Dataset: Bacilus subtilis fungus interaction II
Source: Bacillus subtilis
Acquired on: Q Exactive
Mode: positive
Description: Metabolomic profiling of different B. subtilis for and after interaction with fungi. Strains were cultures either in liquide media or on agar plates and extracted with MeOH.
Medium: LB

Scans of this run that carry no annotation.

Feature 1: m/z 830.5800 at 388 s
w [below 5%]: [93.1282 93.8747 573.5832 575.3604]
m [5-25%]: [242.1542 260.1641 270.1496 288.1589 306.1689 334.1666 352.1777 546.3058 658.4293 694.4393]
s [above 25% of base peak]: [770.5526 830.5744]

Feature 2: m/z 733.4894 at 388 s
w [below 5%]: [147.9678 177.0908 187.0743 217.0862 296.0235 449.4197 580.3273 626.7946 642.1705]
m [5-25%]: [205.0873 207.1012 233.0812 237.0761 251.0924 261.0753 297.0970 430.2313 673.4619]
s [above 25% of base peak]: [279.0861 733.4879]

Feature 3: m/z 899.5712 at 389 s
m [5-25%]: [132.1680 194.2350 243.2049 254.1966 500.0319 657.3436 763.4930]
s [above 25% of base peak]: [645.3478 899.5739]

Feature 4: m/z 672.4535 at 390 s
w [below 5%]: [81.0700 83.0859 95.0858 97.1011 177.8991 327.0437 336.0807 537.3873]
m [5-25%]: [109.1014 629.4142]
s [above 25% of base peak]: [120.9661 164.0086 509.4576 531.4405 672.4542]

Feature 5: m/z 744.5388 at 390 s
w [below 5%]: [86.8628 115.0949 216.1385 234.1503 262.1443 264.9471 290.1368 305.1729 386.2741 488.8660 528.2082 632.4187]
m [5-25%]: [308.1464 460.2664 572.3948 684.5139]
s [above 25% of base peak]: [744.5379]

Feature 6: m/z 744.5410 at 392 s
w [below 5%]: [77.0481 85.9836 93.9719 138.9784 216.1389 234.1491 262.1441 290.1393 404.9187 632.4141]
m [5-25%]: [244.1339 305.1721 308.1482 460.2697 572.3954 684.5234]
s [above 25% of base peak]: [744.5400]

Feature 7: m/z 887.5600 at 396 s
w [below 5%]: [219.0871 357.1234 550.7559 659.3517]
m [5-25%]: [85.0286 631.3320 645.3489]
s [above 25% of base peak]: [887.5588]

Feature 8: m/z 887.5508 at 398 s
w [below 5%]: [94.1046 127.0390 394.2694 405.1365 521.3062 581.1421 659.3635 663.4084]
m [5-25%]: [631.3322 645.3488]
s [above 25% of base peak]: [887.5444]

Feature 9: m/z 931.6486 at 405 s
m [5-25%]: [82.9801 94.9236 213.0914 231.1012 241.0866 277.1063 287.0915 305.1007 355.6826 506.0371 532.1580 716.6084 805.2925 810.8784 871.6289]
s [above 25% of base peak]: [259.0972 323.1130 931.6490]

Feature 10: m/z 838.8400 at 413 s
w [below 5%]: [107.9850 165.9240 186.9396 233.8225 265.3262 294.9408 379.6812 409.7598 412.8174 509.2250 548.3037]
m [5-25%]: [430.9148]
s [above 25% of base peak]: [90.9766 158.9643 226.9521 362.9284]

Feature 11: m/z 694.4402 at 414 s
w [below 5%]: [80.0622 85.9826 168.0177 184.0162 438.2065 639.1871]
m [5-25%]: [124.9379 185.9901 301.2115 373.1761 415.2219]
s [above 25% of base peak]: [167.9798 694.4408]

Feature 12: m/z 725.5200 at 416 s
w [below 5%]: [81.0701 87.0443 95.0856 97.0287 97.1016 109.1015 111.1173 124.9376 128.9535 176.9924 337.3047 469.2803]
m [5-25%]: [85.0285 216.9851]
s [above 25% of base peak]: [198.9745 483.2938]

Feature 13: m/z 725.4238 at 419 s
w [below 5%]: [156.1901 176.9928 203.0514 216.9854 304.8129 377.7641 588.8577 620.7601]
s [above 25% of base peak]: [198.9745 725.4163]

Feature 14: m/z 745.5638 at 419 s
w [below 5%]: [184.2055 185.0986 297.1313 318.9236 367.4358 409.1880 479.2381 521.3098 718.2864]
m [5-25%]: [195.0026 633.4396]
s [above 25% of base peak]: [745.5590]

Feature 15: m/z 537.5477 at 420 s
w [below 5%]: [310.3103 537.5485]
m [5-25%]: [299.3053]
s [above 25% of base peak]: [281.2952 282.2792]

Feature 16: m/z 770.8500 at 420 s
w [below 5%]: [85.0316 127.8303 136.0842 162.9836 193.0112 241.2434 248.1917 279.1171 294.9398 430.9148 467.9663 648.8470]
m [5-25%]: [362.9269]
s [above 25% of base peak]: [90.9767 158.9644 226.9518]

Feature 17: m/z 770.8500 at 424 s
w [below 5%]: [168.1254 169.0656 212.2361 294.9376 342.2518 448.2744 497.1189]
m [5-25%]: [362.9271 430.9112]
s [above 25% of base peak]: [90.9769 158.9645 226.9520]

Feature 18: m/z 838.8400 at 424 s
w [below 5%]: [178.1455 737.3542]
m [5-25%]: [362.9280 430.9147]
s [above 25% of base peak]: [90.9768 158.9643 226.9523]

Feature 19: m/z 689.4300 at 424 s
w [below 5%]: [95.0853 109.1016 157.9537 176.9928 351.9932 565.9886 613.0059]
m [5-25%]: [495.4425]
s [above 25% of base peak]: [195.0032]

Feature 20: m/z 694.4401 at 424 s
w [below 5%]: [82.9266 343.8088 395.1576 409.0239 415.2225]
m [5-25%]: [124.9376 185.9901 373.1759 438.1997]
s [above 25% of base peak]: [167.9802 694.4435]

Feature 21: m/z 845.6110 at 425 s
w [below 5%]: [105.9981 161.0964 217.0870]
m [5-25%]: [189.0918 207.1022 233.0808 235.0975 279.0863 297.0960 561.3383 673.4632 733.4878 785.5917]
s [above 25% of base peak]: [845.6125]

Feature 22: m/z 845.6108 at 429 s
w [below 5%]: [205.0860 215.0712 217.0866 261.0762 360.4128 424.3570 426.0491 458.9174 501.4024 673.4650 769.5095]
m [5-25%]: [189.0913 207.1024 233.0808 235.0968 251.0918 279.0868 297.0968 785.5904]
s [above 25% of base peak]: [845.6105]

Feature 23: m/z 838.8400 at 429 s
w [below 5%]: [226.1325 294.9376 338.0524 348.9342 378.0508 562.0704]
m [5-25%]: [362.9257 430.9155]
s [above 25% of base peak]: [90.9767 158.9645 226.9519]

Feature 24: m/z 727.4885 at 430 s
w [below 5%]: [103.9988 107.8707 273.1035 311.8781 369.8981 384.0386 422.8351]
m [5-25%]: [195.0041 198.9747]
s [above 25% of base peak]: [727.4880]

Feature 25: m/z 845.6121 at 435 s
w [below 5%]: [129.1743 161.0968 187.0759 564.2656]
m [5-25%]: [189.0909 207.1021 217.0864 233.0809 235.0957 279.0858 297.0959 449.2136 561.3421 673.4637 785.5893]
s [above 25% of base peak]: [845.6099]

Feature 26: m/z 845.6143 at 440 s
w [below 5%]: [146.1225 161.0961 187.0752 205.0862 223.9626 364.3718 461.2159 482.8514 662.1464 721.1785 785.5936]
m [5-25%]: [189.0905 233.0805 251.0912 261.0756 297.0969 561.3419 673.4642 709.4644]
s [above 25% of base peak]: [279.0859 845.6141]

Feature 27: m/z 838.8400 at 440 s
w [below 5%]: [294.9391 320.8683]
m [5-25%]: [430.9162]
s [above 25% of base peak]: [90.9767 158.9642 226.9520 362.9271]

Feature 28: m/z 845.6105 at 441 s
w [below 5%]: [109.0334 112.9691 207.1015 217.0865 235.0963 550.0137 673.4630]
m [5-25%]: [205.0864 233.0813 251.0918 261.0753 297.0974]
s [above 25% of base peak]: [279.0865 845.6105]

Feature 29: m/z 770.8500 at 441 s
w [below 5%]: [655.1360 729.4793]
m [5-25%]: [362.9263 430.9135]
s [above 25% of base peak]: [90.9767 158.9643 226.9519]

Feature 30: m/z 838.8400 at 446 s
w [below 5%]: [294.9393 561.0386]
m [5-25%]: [362.9276 430.9136]
s [above 25% of base peak]: [90.9767 158.9643 226.9518]

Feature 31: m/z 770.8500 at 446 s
w [below 5%]: [185.9718 294.9377 729.4892]
m [5-25%]: [430.9117]
s [above 25% of base peak]: [90.9767 158.9644 226.9516 362.9270]

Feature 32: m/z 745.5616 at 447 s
w [below 5%]: [83.0864 160.8049 270.1198 598.5034]
m [5-25%]: [195.0027 521.3104 633.4326]
s [above 25% of base peak]: [745.5589]

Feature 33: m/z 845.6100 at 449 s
w [below 5%]: [85.9532]
m [5-25%]: [99.1320 187.0777 205.0854 210.1404 251.0919 261.0755 472.6620 561.3448 685.6443 709.4593]
s [above 25% of base peak]: [233.0810 279.0855 297.0963 845.6111]

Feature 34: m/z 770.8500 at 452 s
w [below 5%]: [118.0611 294.9366 738.6408]
m [5-25%]: [362.9271 430.9134]
s [above 25% of base peak]: [90.9768 158.9644 226.9521]

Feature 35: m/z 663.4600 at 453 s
w [below 5%]: [663.4505]
m [5-25%]: [327.0772 522.4607]
s [above 25% of base peak]: [383.1415 439.2041 495.2664 551.3294 607.3923]

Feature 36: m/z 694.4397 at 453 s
w [below 5%]: [152.8705 157.0412 271.1658 415.2225 433.9005 437.2053 438.2032 501.2939]
m [5-25%]: [124.9378 176.9931 185.9908 373.1744 395.1592]
s [above 25% of base peak]: [167.9801 694.4423]

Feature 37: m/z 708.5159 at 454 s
w [below 5%]: [167.9802]
m [5-25%]: [327.0779 383.1415]
s [above 25% of base peak]: [439.2039 495.2667 551.3290 607.3928 663.4551]

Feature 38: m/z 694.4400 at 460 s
w [below 5%]: [95.0856 97.1016 142.9482 176.9928 226.0225 259.1648 287.1967 359.1598 381.1419 387.1916 401.2068 409.1739 423.1887 437.2047 452.2158 466.2335 480.2455]
m [5-25%]: [124.9377 185.9904 301.2103 373.1757 395.1574 415.2223 438.2003 553.5115 651.3974]
s [above 25% of base peak]: [167.9799 694.4404]

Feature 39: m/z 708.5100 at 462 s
w [below 5%]: [181.9957 299.2588 301.2119 341.2693 437.2069 451.2242 494.2620]
m [5-25%]: [142.9483 176.9926 226.0229 287.1953 315.2283 327.0792 373.1754 383.1416 387.1909 395.1572 401.2063 409.1723 415.2216 423.1884 429.2375 438.1997 452.2156 466.2297 665.4103]
s [above 25% of base peak]: [124.9378 167.9800 185.9905 439.2039 495.2666 551.3295 607.3926 663.4547]

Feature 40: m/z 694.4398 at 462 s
w [below 5%]: [142.9483 176.9926 226.0216 226.9520 259.1657 287.1969 301.2112 359.1616 381.1437 387.1914 401.2079 409.1740 415.2231 423.1884 437.2050 452.2155 480.2511 553.5160 651.3981]
m [5-25%]: [124.9376 185.9905 373.1759 395.1574 438.1998]
s [above 25% of base peak]: [167.9799 694.4406]

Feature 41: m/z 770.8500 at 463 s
w [below 5%]: [311.2208 394.4236 405.4561 746.7566]
m [5-25%]: [430.9175]
s [above 25% of base peak]: [90.9768 158.9639 226.9515 362.9305]

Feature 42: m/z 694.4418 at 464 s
w [below 5%]: [137.1333 223.1354 301.2127 395.1575 415.2260 541.9375 621.8293]
m [5-25%]: [124.9376 185.9913 373.1756 438.2004 553.5105]
s [above 25% of base peak]: [167.9801 694.4417]
